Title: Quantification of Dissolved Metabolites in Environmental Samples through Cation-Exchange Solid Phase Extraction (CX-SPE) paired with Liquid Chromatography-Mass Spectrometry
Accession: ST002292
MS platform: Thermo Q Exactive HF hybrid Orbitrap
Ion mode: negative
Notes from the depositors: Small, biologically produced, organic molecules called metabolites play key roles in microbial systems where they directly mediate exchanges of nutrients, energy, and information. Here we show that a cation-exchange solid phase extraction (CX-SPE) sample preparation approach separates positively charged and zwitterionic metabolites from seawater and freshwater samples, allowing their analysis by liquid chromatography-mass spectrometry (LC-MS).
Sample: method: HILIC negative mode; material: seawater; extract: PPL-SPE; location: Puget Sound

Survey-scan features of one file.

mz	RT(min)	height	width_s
65.997	5.71	3.3e5	15
69.008	5.71	1.9e5	5
199.073	5.71	1.1e5	7
79.029	5.71	9.7e4	12
178.061	5.71	6.8e4	10
131.060	5.71	5.3e4	32
195.066	5.71	4.9e4	54
164.065	5.71	4.4e4	16
328.156	5.71	4.3e4	51
96.019	5.71	4.2e4	21
214.080	5.73	2.8e5	199
165.077	5.73	1.2e5	14
188.094	5.73	1.1e5	6
61.027	5.73	8.8e4	13
155.035	5.73	6.7e4	11
223.073	5.73	6.1e4	23
178.073	5.73	5.2e4	13
254.104	5.73	4.5e4	16
172.070	5.73	4.1e4	6
164.046	5.74	8.2e4	12
193.072	5.74	7.0e4	18
131.043	5.74	5.7e4	24
176.046	5.74	5.6e4	13
158.035	5.74	5.3e4	35
126.030	5.74	5.2e4	27
132.019	5.74	5.0e4	14
312.011	5.74	4.6e4	15
226.073	5.74	4.4e4	21
179.093	5.74	4.2e4	10
238.084	5.74	4.1e4	9
122.054	5.74	4.0e4	10
269.116	5.74	4.0e4	11
238.128	5.76	7.1e4	104
61.017	5.77	2.7e5	15
93.045	5.77	7.3e4	17
229.063	5.77	5.7e4	89
200.173	5.77	5.6e4	52
109.941	5.77	4.4e4	45
212.236	5.77	4.0e4	24
132.867	5.79	1.1e5	113
